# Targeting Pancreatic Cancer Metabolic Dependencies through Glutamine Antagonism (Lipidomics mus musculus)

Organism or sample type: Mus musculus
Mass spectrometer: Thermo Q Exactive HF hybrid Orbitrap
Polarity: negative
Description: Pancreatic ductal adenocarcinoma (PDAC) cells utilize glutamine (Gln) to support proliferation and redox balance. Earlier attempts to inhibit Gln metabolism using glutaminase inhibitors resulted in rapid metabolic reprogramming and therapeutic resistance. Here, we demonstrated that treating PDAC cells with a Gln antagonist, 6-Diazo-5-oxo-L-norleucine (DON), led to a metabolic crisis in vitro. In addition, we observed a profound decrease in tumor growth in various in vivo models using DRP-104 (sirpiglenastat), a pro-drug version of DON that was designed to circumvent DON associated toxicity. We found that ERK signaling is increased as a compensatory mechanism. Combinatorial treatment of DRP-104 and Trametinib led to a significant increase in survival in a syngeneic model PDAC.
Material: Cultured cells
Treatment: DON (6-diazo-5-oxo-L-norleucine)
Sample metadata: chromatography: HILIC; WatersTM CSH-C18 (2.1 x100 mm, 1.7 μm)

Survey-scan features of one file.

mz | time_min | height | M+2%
398.9876 | 3.54 | 6.4e3 | -
417.2594 | 3.54 | 5.2e3 | -
397.1843 | 3.56 | 5.4e4 | -
391.2081 | 3.59 | 5.4e3 | -
455.3171 | 3.61 | 5.5e3 | -
397.2749 | 3.63 | 4.8e4 | -
367.2280 | 3.63 | 3.7e4 | -
568.3627 | 3.63 | 2.8e4 | -
650.3661 | 3.63 | 1.2e4 | -
508.3408 | 3.63 | 1.0e4 | -
664.3821 | 3.63 | 7.3e3 | -
558.3333 | 3.63 | 5.2e3 | -
379.2645 | 3.65 | 4.0e4 | -
585.3528 | 3.65 | 5.2e3 | -
443.2959 | 3.68 | 5.1e4 | -
608.3945 | 3.70 | 1.5e4 | -
501.3145 | 3.70 | 1.5e4 | -
557.1089 | 3.74 | 1.4e4 | -
485.0692 | 3.74 | 8.3e3 | -
396.2910 | 3.74 | 6.6e3 | -
409.2729 | 3.76 | 4.1e4 | 35
419.3019 | 3.76 | 2.8e4 | -
463.2895 | 3.76 | 2.1e4 | -
562.3135 | 3.76 | 9.7e3 | -
417.2238 | 3.76 | 7.5e3 | -
403.2081 | 3.76 | 7.3e3 | -
436.2918 | 3.76 | 6.3e3 | -
485.2113 | 3.76 | 5.5e3 | -
415.2624 | 3.78 | 3.4e4 | 31
425.2913 | 3.78 | 3.4e4 | -
385.2364 | 3.78 | 3.2e4 | -
388.2110 | 3.78 | 2.6e4 | -
371.2206 | 3.78 | 1.8e4 | -
361.1919 | 3.78 | 1.1e4 | -
453.2239 | 3.78 | 8.7e3 | -
467.2393 | 3.78 | 7.5e3 | -
389.2914 | 3.83 | 3.0e4 | -
465.3226 | 3.83 | 1.3e4 | -
375.2754 | 3.83 | 5.9e3 | -
405.2237 | 3.85 | 2.2e4 | -
419.2396 | 3.85 | 2.0e4 | -
487.2270 | 3.85 | 1.5e4 | -
587.5084 | 3.85 | 1.2e4 | -
501.2428 | 3.85 | 1.0e4 | -
569.2303 | 3.85 | 9.5e3 | -
473.2110 | 3.85 | 8.4e3 | -
555.2143 | 3.85 | 7.9e3 | -
422.2141 | 3.85 | 7.9e3 | -
440.2841 | 3.85 | 7.3e3 | -
395.1948 | 3.85 | 6.9e3 | -
413.2224 | 3.85 | 6.2e3 | -
566.3834 | 3.96 | 9.9e3 | -
511.2268 | 3.98 | 7.6e3 | -
361.2364 | 4.00 | 3.1e4 | -
364.2110 | 4.00 | 2.0e4 | -
429.2237 | 4.00 | 9.3e3 | -
443.2395 | 4.00 | 8.4e3 | -
497.3066 | 4.00 | 5.7e3 | -
393.2796 | 4.02 | 1.7e4 | -
394.2830 | 4.02 | 7.8e3 | -
468.9707 | 4.02 | 5.5e3 | -
372.3121 | 4.05 | 7.0e3 | -
711.2905 | 4.09 | 7.2e3 | -
568.3990 | 4.11 | 3.2e4 | -
554.3830 | 4.11 | 6.2e3 | -
629.3112 | 4.13 | 4.2e4 | -
615.2956 | 4.13 | 3.7e4 | -
585.2538 | 4.13 | 2.7e4 | -
697.2989 | 4.13 | 2.5e4 | -
711.3145 | 4.13 | 1.6e4 | -
605.2667 | 4.13 | 1.5e4 | -
683.2830 | 4.13 | 1.3e4 | -
797.5800 | 4.13 | 1.3e4 | -
650.3564 | 4.13 | 1.2e4 | -
472.2405 | 4.13 | 1.0e4 | -
563.2718 | 4.13 | 9.9e3 | -
779.3020 | 4.13 | 9.7e3 | -
690.2440 | 4.13 | 8.8e3 | -
765.2863 | 4.13 | 8.5e3 | -
639.2706 | 4.13 | 7.4e3 | -
608.2415 | 4.13 | 7.0e3 | -
601.2800 | 4.13 | 6.9e3 | -
687.2705 | 4.13 | 6.7e3 | -
397.2539 | 4.13 | 6.6e3 | -
667.2570 | 4.13 | 6.3e3 | -
393.2944 | 4.13 | 6.3e3 | -
563.3027 | 4.13 | 5.8e3 | -
623.2943 | 4.13 | 5.7e3 | -
689.2394 | 4.13 | 5.4e3 | -
403.3068 | 4.13 | 5.2e3 | -
632.2857 | 4.15 | 1.6e4 | -
393.2955 | 4.15 | 7.4e3 | -
546.3184 | 4.15 | 5.5e3 | -
714.2891 | 4.15 | 5.5e3 | -
553.8757 | 4.27 | 1.2e4 | -
490.1884 | 4.27 | 1.1e4 | -
466.3306 | 4.29 | 4.0e4 | -
417.3226 | 4.33 | 9.8e3 | -
441.3225 | 4.35 | 2.4e4 | -
435.3331 | 4.35 | 1.3e4 | -
389.3277 | 4.35 | 8.7e3 | -
425.3046 | 4.35 | 8.2e3 | -
417.2782 | 4.35 | 6.6e3 | -
427.3071 | 4.37 | 7.4e3 | -
839.1248 | 4.37 | 6.1e3 | -
943.3766 | 4.42 | 4.9e4 | 17
946.3510 | 4.42 | 2.8e4 | -
929.3610 | 4.42 | 1.2e4 | -
919.3326 | 4.42 | 7.4e3 | -
475.3644 | 4.46 | 4.8e4 | 3
461.3490 | 4.46 | 6.6e3 | -
506.4217 | 4.48 | 1.2e4 | -
459.2909 | 4.53 | 1.1e4 | -
387.2522 | 4.55 | 1.0e4 | -
373.2364 | 4.55 | 6.9e3 | -
390.2267 | 4.57 | 6.5e3 | -
395.2957 | 4.59 | 4.9e4 | 6
389.3025 | 4.61 | 1.4e4 | -
458.2918 | 4.61 | 7.5e3 | -
582.5475 | 4.61 | 7.4e3 | -
431.2725 | 4.61 | 5.6e3 | -
419.2959 | 4.70 | 1.4e4 | -
479.3170 | 4.70 | 1.3e4 | -
797.1139 | 4.70 | 1.1e4 | -
465.3010 | 4.70 | 9.6e3 | -
825.1090 | 4.70 | 6.3e3 | -
482.2917 | 4.70 | 5.1e3 | -
405.2236 | 4.72 | 4.4e4 | -
419.2395 | 4.72 | 4.4e4 | -
487.2269 | 4.72 | 3.3e4 | -
473.2111 | 4.72 | 1.8e4 | -
615.4590 | 4.72 | 1.5e4 | -
391.2082 | 4.72 | 8.0e3 | -
697.4624 | 4.72 | 8.0e3 | -
504.2172 | 4.72 | 7.8e3 | -
375.1827 | 4.72 | 7.3e3 | -
481.2100 | 4.72 | 6.8e3 | -
495.2256 | 4.72 | 6.1e3 | -
545.1856 | 4.72 | 5.9e3 | -
559.2014 | 4.72 | 5.6e3 | -
651.2338 | 4.72 | 5.4e3 | -
587.5084 | 4.74 | 3.0e4 | -
533.4555 | 4.74 | 2.4e4 | -
501.2427 | 4.74 | 2.1e4 | -
440.2840 | 4.74 | 1.7e4 | -
422.2140 | 4.74 | 1.6e4 | -
555.2144 | 4.74 | 1.6e4 | -
569.2302 | 4.74 | 1.5e4 | -
395.1947 | 4.74 | 1.4e4 | 37
413.2225 | 4.74 | 1.2e4 | -
477.1980 | 4.74 | 1.0e4 | 34
479.1678 | 4.74 | 9.2e3 | -
637.2178 | 4.74 | 7.9e3 | -
351.2210 | 4.74 | 6.8e3 | -
397.1645 | 4.74 | 6.2e3 | -
429.1985 | 4.74 | 6.1e3 | -
480.1721 | 4.74 | 6.0e3 | -
399.2067 | 4.74 | 5.7e3 | -
463.1826 | 4.74 | 5.6e3 | -
385.2364 | 4.79 | 9.9e3 | -
369.2410 | 4.79 | 9.3e3 | -
371.2206 | 4.79 | 6.0e3 | -
388.2109 | 4.81 | 6.1e3 | -
447.3331 | 4.85 | 3.4e4 | -
464.3230 | 4.85 | 1.4e4 | -
391.2651 | 4.85 | 1.0e4 | -
483.3273 | 4.85 | 9.0e3 | -
431.2393 | 4.88 | 4.0e4 | -
521.2411 | 4.88 | 5.6e3 | -
445.2551 | 4.90 | 3.5e4 | -
513.2424 | 4.90 | 2.8e4 | -
613.5241 | 4.90 | 2.0e4 | -
466.2997 | 4.90 | 1.6e4 | -
527.2581 | 4.90 | 1.4e4 | -
448.2296 | 4.90 | 1.4e4 | -
499.2270 | 4.90 | 1.3e4 | -
595.2461 | 4.90 | 1.3e4 | -
421.2107 | 4.90 | 1.2e4 | -
585.4870 | 4.90 | 1.1e4 | -
350.2395 | 4.90 | 9.1e3 | -
439.2381 | 4.90 | 8.9e3 | -
581.2302 | 4.90 | 8.7e3 | -
401.1981 | 4.90 | 8.3e3 | -
417.2239 | 4.90 | 7.7e3 | -
663.2337 | 4.90 | 7.6e3 | -
377.2368 | 4.90 | 7.5e3 | -
559.4713 | 4.90 | 7.2e3 | -
505.1834 | 4.90 | 7.2e3 | -
667.4908 | 4.90 | 7.1e3 | -
503.2140 | 4.90 | 6.6e3 | -
507.2255 | 4.90 | 6.1e3 | -
423.1804 | 4.90 | 5.8e3 | -
516.2170 | 4.90 | 5.3e3 | -
489.1985 | 4.90 | 5.2e3 | -
609.2618 | 4.90 | 5.1e3 | -
401.3275 | 4.92 | 2.2e4 | -
530.2323 | 4.92 | 6.4e3 | -
486.3553 | 4.96 | 2.9e4 | -
459.3364 | 4.96 | 2.4e4 | 27
469.3650 | 4.96 | 1.8e4 | -
